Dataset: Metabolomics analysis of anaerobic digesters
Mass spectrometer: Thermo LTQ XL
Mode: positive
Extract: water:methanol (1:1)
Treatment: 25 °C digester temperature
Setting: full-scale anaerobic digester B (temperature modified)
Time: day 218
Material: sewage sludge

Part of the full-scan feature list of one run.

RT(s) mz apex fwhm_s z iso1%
1093 118.086 3.3e4 22 - -
1093 117.113 1.7e4 73 - -
1093 158.986 1.5e4 6 - -
1094 124.087 1.2e4 6 - -
1094 167.964 9.9e3 39 - -
1094 200.042 9.6e3 32 - -
1095 87.091 1.3e4 21 - -
1096 317.989 9.5e3 12 - -
1096 255.989 8.6e3 36 - -
1096 98.965 7.9e3 8 - -
1097 166.113 1.0e4 79 - -
1097 306.264 1.0e4 29 - -
1097 193.143 9.9e3 15 - -
1098 140.002 4.1e5 16 - -
1098 104.992 1.4e4 15 - -
1099 213.934 1.4e4 17 - -
1099 80.993 1.1e4 31 - -
1100 288.117 1.2e4 12 - -
1100 218.974 1.0e4 7 - -
1100 206.992 9.8e3 18 - -
1101 200.019 1.9e4 17 - -
1101 590.425 1.3e4 45 - -
1101 207.159 9.1e3 10 - -
1102 164.107 4.5e4 4 - -
1102 59.061 3.1e4 5 - -
1102 98.975 1.8e4 14 - -
1102 114.893 9.1e3 25 - -
1103 64.015 3.9e5 5 - -
1103 150.094 9.8e3 80 - -
1104 146.094 1.4e4 18 - -
1104 268.103 1.3e4 41 - -
1104 199.180 9.7e3 41 - -
1105 220.021 1.2e4 21 - -
1106 77.071 1.4e4 13 - -
1106 165.116 1.1e4 28 - -
1107 165.965 1.5e4 11 - -
1109 165.109 1.9e5 4 - -
1109 287.116 7.4e4 10 - -
1109 81.988 3.6e4 24 - -
1109 286.107 1.8e4 20 - -
1109 193.143 7.8e3 13 - -
1110 183.047 1.5e4 5 - -
1110 274.274 1.4e4 4 - -
1110 164.080 1.2e4 19 - -
1110 164.140 1.2e4 16 - -
1110 219.037 9.9e3 10 - -
1112 202.027 8.8e3 55 - -
1112 83.060 8.5e3 35 - -
1112 195.122 7.9e3 9 - -
1113 164.106 4.9e4 7 - -
1113 268.098 2.0e4 14 - -
1113 325.073 1.8e4 29 - -
1113 242.087 1.1e4 47 - -
1114 158.986 1.5e4 16 - -
1114 503.376 9.4e3 58 - -
1114 146.099 8.7e3 6 - -
1115 140.001 3.6e5 7 - -
1115 358.367 8.5e3 8 - -
1116 200.027 2.4e4 30 - -
1116 200.019 1.9e4 8 - -
1116 286.106 1.6e4 21 - -
1116 194.641 9.5e3 62 - -
1116 547.402 9.1e3 10 - -
1116 109.076 7.5e3 14 - -
1116 105.042 1.2e4 11 - -
1117 158.012 8.7e4 67 - -
1117 286.121 1.1e4 15 - -
1118 164.106 5.9e4 5 - -
1118 164.140 1.2e4 7 - -
1118 411.321 9.1e3 24 - -
1120 118.086 3.0e4 17 - -
1120 268.097 2.2e4 13 - -
1120 164.103 2.2e4 34 - -
1120 114.091 1.8e4 42 - -
1121 146.094 1.4e4 9 - -
1121 243.287 1.1e4 37 - -
1121 267.172 8.0e3 13 - -
1122 166.114 1.8e4 23 - -
1122 325.072 1.6e4 22 - -
1122 256.939 7.8e3 11 - -
1123 140.002 3.7e5 4 - -
1124 104.107 1.6e4 5 - -
1125 112.895 2.5e4 9 - -
1125 330.336 1.2e4 28 - -
1125 200.042 1.0e4 14 - -
1125 81.987 4.0e4 6 - -
1125 151.096 1.2e4 47 - -
1125 64.016 7.8e3 14 - -
1126 170.128 1.8e4 10 - -
1126 358.368 9.5e3 7 - -
1127 200.018 1.4e4 6 - -
1128 64.015 4.2e5 11 - -
1128 165.116 8.9e3 22 - -
1130 98.975 1.5e4 28 - -
1131 197.955 8.5e3 6 - -
1132 287.117 1.0e5 50 - -
1133 164.099 1.5e4 19 - -
1133 105.042 1.5e4 14 - -
1133 104.992 1.4e4 36 - -
1133 326.067 1.3e4 31 - -
1133 158.985 1.3e4 20 - -
1133 480.279 1.2e4 32 - -
1133 153.090 9.0e3 54 - -
1133 140.001 3.4e5 17 - -
1134 158.996 1.4e5 51 - -
1134 261.130 9.1e3 34 - -
1134 199.180 8.9e3 5 - -
1134 199.001 7.8e3 13 - -
1135 286.120 1.6e4 14 - -
1136 114.893 9.0e3 18 - -
1136 220.021 8.8e3 12 - -
1137 547.402 1.1e4 9 - -
1137 96.921 1.0e4 5 - -
1137 95.060 7.7e3 5 - -
1138 81.988 4.1e4 57 - -
1138 77.071 1.8e4 42 - -
1138 268.102 1.4e4 9 - -
1138 109.076 7.4e3 14 - -
1139 118.086 2.9e4 38 - -
1139 66.149 8.6e3 18 - -
1139 193.143 8.4e3 22 - -
1139 207.159 8.1e3 14 - -
1139 321.131 7.6e3 4 - -
1140 59.062 1.2e4 14 - -
1141 181.028 3.2e5 15 - -
1141 391.284 1.3e4 67 - -
1141 61.047 1.2e4 13 - -
1141 83.060 8.4e3 33 - -
1142 140.002 4.0e5 13 - -
1142 104.107 9.7e3 15 - -
1142 98.975 1.5e4 29 - -
1142 146.094 1.1e4 4 - -
1144 325.072 1.4e4 15 - -
1145 164.120 1.1e4 12 - -
1146 165.109 2.0e5 38 - -
1146 59.061 2.6e4 9 - -
1146 164.080 1.1e4 28 - -
1147 288.117 1.5e4 31 - -
1147 414.953 1.0e4 9 - -
1148 158.985 1.1e4 25 - -
1149 64.015 3.7e5 4 - -
1149 98.975 1.2e4 5 - -
1150 114.091 1.9e4 31 - -
1150 286.108 1.6e4 15 - -
1150 164.140 1.3e4 17 - -
1150 139.989 8.6e3 13 - -
1150 411.322 7.6e3 13 - -
1151 64.015 4.3e5 13 - -
1151 118.086 3.1e4 53 - -
1151 59.061 2.0e4 5 - -
1151 117.113 1.3e4 36 - -
1151 184.045 8.8e3 29 - -
1151 212.087 7.6e3 7 - -
1151 268.097 2.1e4 6 - -
1151 302.305 9.2e3 18 - -
1152 164.107 6.5e4 9 - -
1152 77.071 1.8e4 8 - -
1152 286.121 1.4e4 26 - -
1152 200.019 1.4e4 13 - -
1152 590.425 1.0e4 48 - -
1153 96.921 1.1e4 14 - -
1153 104.992 1.1e4 25 - -
1153 267.172 8.4e3 15 - -
1154 74.096 1.1e5 138 - -
1154 112.895 2.9e4 24 - -
1154 358.368 1.0e4 46 - -
1155 140.002 2.9e5 4 - -
1155 384.082 2.2e4 5 - -
1155 105.042 2.0e4 12 - -
1155 330.336 1.1e4 36 - -
1155 146.099 1.0e4 59 - -
1155 164.096 8.4e3 5 - -
1155 164.123 7.9e3 7 - -
1155 109.076 7.9e3 11 - -
1157 287.116 9.1e4 5 - -
1157 218.996 1.3e4 42 - -
1157 200.028 1.2e4 9 - -
1157 326.068 1.2e4 15 - -
1157 168.122 9.7e3 22 - -
1157 139.991 8.1e3 55 - -
1157 166.115 7.4e3 7 - -
1159 480.280 8.4e3 24 - -
1160 146.093 2.0e4 4 - -
1161 140.001 2.2e5 3 - -
1161 213.934 1.4e4 22 - -
1161 66.149 9.9e3 52 - -
1161 217.105 8.6e3 13 - -
1161 321.131 7.4e3 15 - -
1162 64.015 4.2e5 8 - -
1162 306.263 9.0e3 17 - -
1164 193.143 7.7e3 19 - -
1164 195.122 7.6e3 14 - -
1165 60.057 7.8e3 33 - -
1166 181.028 3.2e5 21 - -
1166 325.073 2.1e4 29 - -
1166 524.305 1.5e4 17 - -
1166 243.287 1.1e4 32 - -
1166 83.060 1.0e4 15 - -
1166 414.954 9.8e3 19 - -
1167 101.071 6.6e4 118 - -
